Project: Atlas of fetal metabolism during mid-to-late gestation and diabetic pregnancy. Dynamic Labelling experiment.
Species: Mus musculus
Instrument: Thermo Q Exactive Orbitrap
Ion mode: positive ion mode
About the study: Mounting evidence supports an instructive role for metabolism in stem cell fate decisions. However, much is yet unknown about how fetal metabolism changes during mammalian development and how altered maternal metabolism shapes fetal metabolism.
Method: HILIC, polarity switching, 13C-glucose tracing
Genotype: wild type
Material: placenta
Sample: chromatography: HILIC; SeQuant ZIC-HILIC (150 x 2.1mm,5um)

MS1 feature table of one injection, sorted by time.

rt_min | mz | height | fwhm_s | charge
18.67 | 224.1270 | 2.7e3 | 49 | -
18.72 | 201.1118 | 2.8e3 | 52 | -
18.72 | 184.0965 | 2.4e3 | 23 | -
18.78 | 171.1008 | 4.3e3 | 224 | -
18.78 | 152.0703 | 3.4e3 | 118 | -
18.78 | 188.0915 | 3.0e3 | 42 | -
18.78 | 298.9142 | 2.9e3 | 16 | -
18.83 | 102.0132 | 6.8e4 | 26 | -
18.83 | 136.0213 | 4.2e4 | 49 | -
18.83 | 234.0888 | 5.0e3 | 95 | -
18.83 | 354.9088 | 4.3e3 | 167 | -
18.83 | 199.0958 | 4.2e3 | 256 | -
18.83 | 353.9202 | 3.7e3 | 134 | -
18.83 | 476.8360 | 3.5e3 | 91 | -
18.83 | 277.0942 | 2.9e3 | 20 | -
18.83 | 418.8918 | 2.8e3 | 20 | -
18.83 | 151.0500 | 2.7e3 | 36 | -
18.83 | 239.1320 | 2.5e3 | 20 | -
18.89 | 356.8904 | 4.2e3 | 157 | -
18.89 | 93.0702 | 3.2e3 | 16 | -
18.89 | 516.8295 | 2.8e3 | 19 | -
18.94 | 212.0759 | 8.7e3 | 72 | -
18.94 | 166.0860 | 3.0e3 | 62 | -
18.94 | 141.1271 | 3.0e3 | 13 | -
18.94 | 213.1115 | 2.9e3 | 65 | -
18.99 | 212.0717 | 3.9e3 | 39 | -
18.99 | 169.0968 | 2.9e3 | 46 | -
18.99 | 160.9666 | 2.9e3 | 20 | -
19.05 | 112.1090 | 3.2e3 | 33 | -
19.05 | 344.2268 | 3.1e3 | 95 | -
19.10 | 452.8792 | 1.2e4 | 495 | -
19.10 | 291.1694 | 3.0e3 | 42 | -
19.10 | 313.9409 | 2.8e3 | 49 | -
19.16 | 335.9436 | 4.2e3 | 240 | -
19.16 | 157.9881 | 3.9e3 | 78 | -
19.16 | 299.2572 | 3.2e3 | 124 | -
19.16 | 223.0956 | 3.2e3 | 39 | -
19.16 | 567.9785 | 3.1e3 | 26 | -
19.16 | 222.9952 | 3.0e3 | 62 | -
19.16 | 250.9994 | 2.7e3 | 62 | -
19.21 | 280.9826 | 7.3e3 | 391 | -
19.21 | 112.0757 | 6.7e3 | 36 | -
19.21 | 193.1581 | 4.7e3 | 65 | -
19.27 | 102.0132 | 7.1e4 | 33 | -
19.27 | 290.9171 | 3.6e3 | 82 | -
19.32 | 198.0006 | 5.9e4 | 441 | -
19.32 | 194.0978 | 7.0e3 | 451 | -
19.32 | 234.0886 | 5.0e3 | 30 | -
19.32 | 313.9327 | 3.8e3 | 101 | -
19.32 | 116.9620 | 3.6e3 | 42 | -
19.32 | 334.9598 | 3.2e3 | 108 | -
19.37 | 191.0530 | 4.8e3 | 528 | -
19.37 | 271.2258 | 2.9e3 | 52 | -
19.37 | 200.1839 | 2.6e3 | 26 | -
19.37 | 118.0885 | 2.6e3 | 55 | -
19.37 | 133.0970 | 2.4e3 | 13 | -
19.43 | 93.0702 | 3.8e3 | 65 | -
19.43 | 304.8986 | 3.2e3 | 68 | -
19.43 | 255.2309 | 3.0e3 | 29 | -
19.43 | 439.8394 | 2.9e3 | 42 | -
19.43 | 184.0965 | 2.7e3 | 43 | -
19.48 | 209.0683 | 1.5e4 | 282 | -
19.48 | 137.0247 | 4.5e3 | 528 | -
19.48 | 663.9653 | 3.4e3 | 104 | -
19.48 | 126.0545 | 3.0e3 | 39 | -
19.48 | 186.1851 | 2.9e3 | 62 | -
19.54 | 175.0001 | 4.3e3 | 62 | -
19.54 | 393.9048 | 3.9e3 | 20 | -
19.54 | 195.1379 | 3.7e3 | 69 | -
19.54 | 213.1839 | 3.5e3 | 144 | -
19.54 | 153.0657 | 3.5e3 | 62 | -
19.54 | 201.1228 | 3.2e3 | 65 | -
19.54 | 144.0364 | 3.1e3 | 55 | -
19.54 | 174.1120 | 2.5e3 | 29 | -
19.54 | 224.1269 | 2.3e3 | 23 | -
19.59 | 257.9670 | 2.2e4 | 404 | -
19.59 | 256.9830 | 1.5e4 | 394 | -
19.59 | 112.0757 | 7.0e3 | 23 | -
19.59 | 124.0967 | 4.6e3 | 505 | -
19.59 | 215.0160 | 3.3e3 | 59 | -
19.59 | 132.0766 | 3.1e3 | 46 | -
19.59 | 130.0320 | 2.7e3 | 42 | -
19.64 | 375.9361 | 1.3e4 | 455 | -
19.64 | 138.0547 | 6.6e3 | 538 | -
19.64 | 360.9013 | 6.3e3 | 305 | -
19.64 | 161.0498 | 4.8e3 | 358 | -
19.64 | 410.0168 | 3.6e3 | 75 | -
19.64 | 120.0556 | 3.0e3 | 55 | -
19.70 | 352.9202 | 3.0e4 | 401 | -
19.70 | 223.9797 | 5.0e3 | 388 | -
19.70 | 156.9901 | 4.6e3 | 154 | -
19.70 | 98.0967 | 3.4e3 | 101 | -
19.70 | 452.3199 | 3.1e3 | 56 | -
19.70 | 288.1433 | 3.0e3 | 23 | -
19.70 | 163.1154 | 2.8e3 | 16 | -
19.76 | 569.9542 | 5.3e3 | 265 | -
19.76 | 810.7386 | 3.9e3 | 55 | -
19.76 | 131.0813 | 2.7e3 | 33 | -
19.81 | 102.0132 | 7.7e4 | 29 | -
19.81 | 378.8991 | 1.6e4 | 391 | -
19.81 | 178.9858 | 3.6e3 | 127 | -
19.81 | 290.9172 | 3.6e3 | 39 | -
19.86 | 193.0944 | 6.7e4 | 528 | -
19.86 | 354.2090 | 3.9e3 | 130 | -
19.86 | 151.0863 | 3.8e3 | 75 | -
19.86 | 162.0758 | 3.6e3 | 55 | -
19.86 | 277.0941 | 3.3e3 | 39 | -
19.86 | 126.0540 | 3.2e3 | 29 | -
19.86 | 172.1692 | 2.9e3 | 13 | -
19.86 | 234.9225 | 2.4e3 | 49 | -
19.92 | 171.1014 | 4.2e3 | 42 | -
19.92 | 177.1272 | 3.8e3 | 111 | -
19.92 | 151.0751 | 3.5e3 | 75 | -
19.92 | 228.0058 | 3.4e3 | 20 | -
19.92 | 282.9245 | 3.1e3 | 78 | -
19.92 | 149.0958 | 2.7e3 | 36 | -
19.92 | 438.8530 | 2.6e3 | 101 | -
19.97 | 144.0426 | 1.4e4 | 438 | -
19.97 | 212.0744 | 7.3e3 | 36 | -
19.97 | 212.1171 | 5.2e3 | 26 | -
19.97 | 340.9147 | 4.3e3 | 147 | -
19.97 | 167.1427 | 3.7e3 | 42 | -
19.97 | 201.1118 | 3.3e3 | 52 | -
19.97 | 138.0911 | 3.2e3 | 88 | -
20.03 | 221.0166 | 9.7e3 | 425 | -
20.03 | 96.0640 | 4.1e3 | 52 | -
20.03 | 139.0864 | 3.4e3 | 68 | -
20.03 | 229.1068 | 2.9e3 | 39 | -
20.08 | 400.8814 | 8.1e3 | 434 | -
20.08 | 112.0757 | 7.8e3 | 29 | -
20.08 | 300.2009 | 2.8e3 | 33 | -
20.14 | 97.0399 | 4.5e3 | 411 | -
20.19 | 136.0213 | 4.4e4 | 46 | -
20.19 | 687.9236 | 6.0e3 | 259 | -
20.19 | 810.7370 | 4.9e3 | 20 | -
20.19 | 126.0541 | 3.6e3 | 29 | -
20.19 | 200.9383 | 3.5e3 | 43 | -
20.19 | 255.2308 | 3.0e3 | 56 | -
20.19 | 378.8860 | 2.7e3 | 39 | -
20.24 | 104.0710 | 8.3e4 | 20 | -
20.24 | 95.0607 | 5.5e4 | 43 | -
20.24 | 534.8398 | 3.2e3 | 46 | -
20.24 | 209.1538 | 3.2e3 | 36 | -
20.24 | 110.1046 | 3.0e3 | 26 | -
20.30 | 102.0132 | 6.9e4 | 26 | -
20.30 | 118.0685 | 4.6e3 | 535 | -
20.30 | 222.9951 | 4.0e3 | 49 | -
20.30 | 133.1010 | 4.0e3 | 239 | -
20.30 | 229.1431 | 3.2e3 | 52 | -
20.30 | 186.1124 | 3.1e3 | 55 | -
20.30 | 159.0649 | 2.4e3 | 43 | -
20.35 | 338.8938 | 1.1e4 | 305 | -
20.35 | 277.9567 | 6.7e3 | 265 | -
20.35 | 294.0553 | 5.7e3 | 265 | -
20.35 | 276.9402 | 5.2e3 | 381 | -
20.35 | 262.1429 | 4.5e3 | 118 | -
20.35 | 496.8683 | 3.7e3 | 69 | -
20.35 | 232.1172 | 3.4e3 | 26 | -
20.35 | 223.1684 | 3.3e3 | 163 | -
20.35 | 166.0859 | 3.2e3 | 49 | -
20.41 | 112.0754 | 6.7e3 | 16 | -
20.41 | 154.0440 | 5.2e3 | 778 | -
20.41 | 213.1228 | 4.4e3 | 111 | -
20.41 | 188.1752 | 3.3e3 | 72 | -
20.41 | 116.9620 | 3.3e3 | 69 | -
20.41 | 169.0968 | 2.9e3 | 62 | -
20.46 | 690.7935 | 6.8e3 | 275 | -
20.46 | 171.1007 | 4.5e3 | 42 | -
20.46 | 158.0962 | 4.0e3 | 150 | -
20.46 | 188.1281 | 3.6e3 | 33 | -
20.46 | 344.2267 | 3.0e3 | 23 | -
20.51 | 178.9557 | 8.6e3 | 371 | -
20.51 | 279.1004 | 3.7e3 | 203 | -
20.51 | 157.1333 | 3.1e3 | 26 | -
20.51 | 253.1790 | 3.1e3 | 29 | -
20.51 | 227.1266 | 2.6e3 | 26 | -
20.57 | 102.0132 | 7.7e4 | 39 | -
20.57 | 374.9022 | 5.6e4 | 508 | -
20.57 | 179.9900 | 1.7e4 | 398 | -
20.57 | 297.9248 | 7.3e3 | 458 | -
20.57 | 376.8994 | 4.9e3 | 372 | -
20.57 | 344.8862 | 4.4e3 | 59 | -
20.57 | 447.1591 | 3.3e3 | 13 | -
20.57 | 203.0522 | 3.2e3 | 33 | -
20.63 | 212.0612 | 6.0e3 | 216 | -
20.63 | 206.9425 | 3.3e3 | 29 | -
20.63 | 133.0857 | 3.2e3 | 36 | -
20.63 | 130.0320 | 3.1e3 | 39 | -
20.68 | 252.0481 | 1.2e4 | 491 | -
20.68 | 445.1186 | 3.7e3 | 160 | -
20.73 | 196.9666 | 3.1e4 | 407 | -
20.73 | 200.9382 | 3.6e3 | 52 | -
20.73 | 222.9456 | 3.5e3 | 82 | -
20.73 | 126.0661 | 3.2e3 | 56 | -
20.73 | 145.0969 | 3.0e3 | 43 | -
20.79 | 445.1635 | 3.9e4 | 213 | 1
20.79 | 212.0807 | 2.3e4 | 144 | -
20.79 | 297.9593 | 2.2e4 | 485 | -
20.79 | 186.0452 | 5.1e3 | 368 | -
20.79 | 372.0321 | 4.5e3 | 272 | -
20.79 | 87.0444 | 4.0e3 | 160 | -
20.79 | 97.0763 | 3.7e3 | 23 | -
20.79 | 335.9436 | 3.7e3 | 89 | -
20.79 | 317.9959 | 3.5e3 | 16 | -
20.84 | 212.0748 | 7.6e3 | 46 | -
20.84 | 216.0946 | 4.2e3 | 275 | -
20.84 | 322.9042 | 4.0e3 | 108 | -
20.84 | 98.0715 | 3.8e3 | 46 | -
20.84 | 108.0446 | 3.6e3 | 56 | -
20.84 | 162.0758 | 3.5e3 | 39 | -
20.84 | 410.0162 | 3.4e3 | 16 | -
20.90 | 656.2510 | 8.8e3 | 115 | -
20.90 | 554.8135 | 6.9e3 | 298 | -
20.90 | 476.8359 | 3.5e3 | 82 | -
20.95 | 394.8889 | 6.1e3 | 242 | -
20.95 | 234.0887 | 6.1e3 | 144 | -
20.95 | 146.0809 | 5.2e3 | 528 | -
20.95 | 312.9435 | 4.6e3 | 331 | -
20.95 | 165.1271 | 3.6e3 | 56 | -
20.95 | 240.1702 | 3.6e3 | 76 | -
20.95 | 110.1046 | 3.2e3 | 36 | -
21.01 | 212.1083 | 2.7e4 | 285 | -
21.01 | 416.8707 | 1.0e4 | 302 | -
21.01 | 810.7385 | 3.7e3 | 105 | -
21.01 | 96.0447 | 3.7e3 | 285 | -
21.01 | 240.1222 | 3.6e3 | 233 | -
21.01 | 174.1121 | 3.6e3 | 33 | -
21.01 | 418.8916 | 3.3e3 | 17 | -
21.01 | 155.0813 | 3.2e3 | 36 | -
21.01 | 334.9600 | 2.9e3 | 49 | -
21.06 | 212.1171 | 6.2e3 | 52 | -
21.06 | 179.1063 | 4.2e3 | 66 | -
21.06 | 225.1840 | 3.7e3 | 111 | -
21.06 | 663.9655 | 3.2e3 | 20 | -
21.06 | 392.2861 | 3.2e3 | 26 | -
21.06 | 227.1266 | 2.5e3 | 26 | -
21.12 | 96.0640 | 4.5e3 | 36 | -
21.12 | 217.0057 | 3.2e3 | 39 | -
21.12 | 95.0399 | 2.9e3 | 69 | -
21.12 | 285.1797 | 2.9e3 | 33 | -
21.17 | 278.9273 | 1.1e4 | 305 | -
21.17 | 299.2572 | 3.5e3 | 53 | -
21.17 | 157.1333 | 3.1e3 | 30 | -
21.17 | 140.0816 | 2.9e3 | 52 | -
21.17 | 193.1428 | 2.7e3 | 20 | -
21.23 | 212.0711 | 5.5e3 | 26 | -
21.23 | 187.0963 | 3.8e3 | 102 | -
21.23 | 567.9785 | 3.7e3 | 92 | -
21.23 | 181.0858 | 3.7e3 | 118 | -
21.23 | 196.0964 | 3.0e3 | 39 | -
21.28 | 256.9329 | 1.5e4 | 394 | -
21.28 | 212.1144 | 8.9e3 | 164 | -
21.28 | 210.1127 | 4.3e3 | 102 | -
21.28 | 156.9899 | 4.3e3 | 141 | -
21.28 | 175.0001 | 4.0e3 | 131 | -
21.28 | 214.0797 | 2.9e3 | 26 | -
21.28 | 211.8476 | 2.8e3 | 72 | -
21.33 | 102.0132 | 7.5e4 | 39 | -
21.33 | 139.0291 | 1.6e4 | 177 | -
21.33 | 494.8476 | 9.9e3 | 344 | -
21.33 | 216.1220 | 3.4e3 | 29 | -
21.33 | 84.0812 | 2.8e3 | 20 | -
21.33 | 198.9962 | 2.6e3 | 26 | -
21.39 | 219.1739 | 1.5e4 | 873 | -
21.39 | 390.8759 | 7.5e3 | 391 | -
21.39 | 216.9531 | 7.4e3 | 232 | -
21.39 | 156.0024 | 6.7e3 | 259 | -
21.39 | 85.0652 | 4.5e3 | 85 | -
21.39 | 313.9327 | 3.3e3 | 82 | -
21.39 | 98.0967 | 3.2e3 | 26 | -
21.44 | 232.0398 | 8.0e3 | 187 | -
21.44 | 198.1233 | 4.3e3 | 528 | -
21.44 | 571.9495 | 4.3e3 | 115 | -
21.44 | 141.1271 | 3.8e3 | 102 | -
21.50 | 155.9900 | 2.3e4 | 311 | -
21.50 | 254.0627 | 1.1e4 | 275 | -
21.50 | 300.9219 | 9.5e3 | 371 | -
21.50 | 234.9510 | 7.4e3 | 268 | -
21.50 | 220.1320 | 3.6e3 | 33 | -
21.50 | 184.0965 | 3.5e3 | 49 | -
21.50 | 256.2626 | 3.1e3 | 56 | -
21.50 | 172.1690 | 2.6e3 | 23 | -
21.55 | 156.9865 | 1.3e4 | 252 | -
21.55 | 228.1227 | 5.7e3 | 315 | -
21.55 | 235.9640 | 5.4e3 | 259 | -
21.55 | 278.9403 | 5.3e3 | 275 | -
21.55 | 316.9119 | 4.7e3 | 318 | -
21.55 | 124.1120 | 4.4e3 | 462 | -
21.55 | 194.1366 | 3.8e3 | 16 | -
21.55 | 253.1791 | 3.5e3 | 66 | -
21.55 | 594.8056 | 3.5e3 | 33 | -
21.55 | 313.9409 | 3.2e3 | 49 | -
21.55 | 229.1431 | 3.1e3 | 46 | -
21.55 | 274.9585 | 3.1e3 | 23 | -
21.55 | 379.8989 | 3.0e3 | 23 | -
21.61 | 212.1112 | 1.5e4 | 285 | -
21.61 | 375.9025 | 9.1e3 | 485 | -
21.61 | 275.9428 | 7.0e3 | 394 | -
21.61 | 72.0449 | 5.5e3 | 259 | -
21.61 | 572.8246 | 4.9e3 | 262 | -
21.61 | 340.9146 | 4.8e3 | 79 | -
21.61 | 350.0505 | 3.4e3 | 102 | -
21.61 | 244.1177 | 2.7e3 | 20 | -
21.66 | 120.1019 | 7.2e4 | 115 | -
21.66 | 212.1029 | 5.1e4 | 135 | -
21.66 | 251.0538 | 1.1e4 | 491 | -
21.66 | 293.9333 | 1.0e4 | 278 | -
21.66 | 215.1635 | 9.9e3 | 321 | -
21.66 | 199.9801 | 9.3e3 | 262 | -
21.66 | 212.1274 | 8.5e3 | 95 | -
21.66 | 212.0598 | 6.8e3 | 43 | -
21.66 | 538.8373 | 5.8e3 | 338 | -
21.66 | 213.1103 | 4.3e3 | 59 | -
21.66 | 454.8548 | 4.2e3 | 226 | -
21.66 | 151.0751 | 4.1e3 | 109 | -
21.66 | 126.0538 | 4.0e3 | 89 | -
21.72 | 311.9440 | 2.5e4 | 355 | -
21.72 | 423.1814 | 1.6e4 | 128 | -
21.72 | 112.0758 | 9.5e3 | 75 | -
21.72 | 264.1585 | 5.1e3 | 338 | -
21.72 | 169.0968 | 4.3e3 | 83 | -
21.72 | 224.1270 | 4.0e3 | 62 | -
21.72 | 212.0673 | 3.8e3 | 20 | -
21.72 | 156.0419 | 3.5e3 | 59 | -
21.72 | 172.1096 | 3.0e3 | 36 | -
21.77 | 197.0166 | 5.1e4 | 368 | -
21.77 | 334.9095 | 6.8e3 | 391 | -
21.77 | 143.0700 | 6.1e3 | 262 | -
21.77 | 225.1228 | 5.0e3 | 318 | -
21.77 | 101.0712 | 4.4e3 | 368 | -
21.77 | 315.9281 | 4.2e3 | 167 | -
21.77 | 212.1384 | 3.9e3 | 20 | -
21.77 | 567.9784 | 3.9e3 | 33 | -
21.77 | 201.1118 | 3.6e3 | 135 | -
21.77 | 277.0940 | 3.4e3 | 30 | -
21.77 | 174.0131 | 3.2e3 | 33 | -
21.77 | 573.8181 | 3.1e3 | 16 | -
21.77 | 256.1650 | 3.1e3 | 39 | -
21.77 | 229.1068 | 2.9e3 | 30 | -
21.83 | 212.1052 | 6.6e4 | 398 | -
21.83 | 233.9670 | 6.6e4 | 344 | -
21.83 | 162.0450 | 1.3e4 | 203 | -
21.83 | 260.9424 | 6.7e3 | 245 | -
21.83 | 585.9890 | 5.9e3 | 272 | -
21.83 | 294.9302 | 5.8e3 | 246 | -
21.83 | 199.9969 | 5.1e3 | 371 | -
21.83 | 290.9170 | 4.6e3 | 92 | -
21.83 | 255.2308 | 3.4e3 | 33 | -
21.83 | 223.1684 | 3.4e3 | 99 | -
21.83 | 291.1694 | 2.7e3 | 36 | -
21.88 | 212.0862 | 6.3e4 | 321 | -
21.88 | 241.1538 | 4.6e4 | 424 | -
21.88 | 163.0291 | 3.5e4 | 315 | -
21.88 | 212.0809 | 3.1e4 | 95 | -
21.88 | 351.9363 | 2.4e4 | 381 | -
21.88 | 240.1416 | 2.1e4 | 431 | -
21.88 | 156.9741 | 7.1e3 | 275 | -
21.88 | 195.9824 | 5.3e3 | 328 | -
21.88 | 198.9999 | 4.3e3 | 232 | -
21.88 | 410.0167 | 4.1e3 | 56 | -
21.88 | 476.8360 | 3.8e3 | 39 | -
21.88 | 238.9344 | 3.8e3 | 151 | -
21.88 | 186.1124 | 3.8e3 | 79 | -
21.88 | 105.0700 | 3.8e3 | 43 | -
21.88 | 276.9323 | 3.6e3 | 226 | -
21.88 | 418.8916 | 3.6e3 | 56 | -
21.88 | 298.9140 | 3.4e3 | 197 | -
21.88 | 215.0162 | 2.8e3 | 23 | -
21.88 | 176.0917 | 2.7e3 | 33 | -
21.94 | 174.0006 | 6.2e4 | 348 | -
21.94 | 273.9592 | 2.1e4 | 385 | -
21.94 | 180.0024 | 1.5e4 | 292 | -
21.94 | 338.9064 | 8.1e3 | 345 | -
21.94 | 393.9048 | 4.5e3 | 43 | -
21.94 | 346.9808 | 4.4e3 | 232 | -
21.94 | 96.0640 | 3.8e3 | 30 | -
21.99 | 212.0840 | 7.0e4 | 331 | -
21.99 | 172.0964 | 1.3e4 | 511 | -
21.99 | 178.9685 | 1.1e4 | 272 | -
21.99 | 250.9936 | 1.0e4 | 259 | -
21.99 | 112.0757 | 9.6e3 | 17 | -
21.99 | 545.9968 | 8.3e3 | 252 | -
21.99 | 244.9320 | 4.1e3 | 49 | -
21.99 | 184.0964 | 3.4e3 | 56 | -
22.05 | 219.9824 | 1.9e4 | 431 | -
22.05 | 274.9932 | 1.6e4 | 391 | -
22.05 | 188.0241 | 8.9e3 | 187 | -
22.05 | 450.0092 | 8.9e3 | 272 | -
22.05 | 220.1814 | 8.1e3 | 447 | -
22.05 | 234.9667 | 6.9e3 | 259 | -
22.05 | 212.0708 | 6.6e3 | 46 | -
22.05 | 153.1019 | 5.6e3 | 408 | -
22.05 | 332.1844 | 3.9e3 | 76 | -
22.05 | 244.9447 | 3.9e3 | 43 | -
22.05 | 231.1335 | 3.8e3 | 226 | -
22.05 | 73.0653 | 3.6e3 | 26 | -
22.05 | 223.0956 | 3.0e3 | 30 | -
22.05 | 376.8897 | 3.0e3 | 20 | -
22.10 | 214.0984 | 7.8e4 | 411 | 1
22.10 | 120.1019 | 6.8e4 | 59 | 1
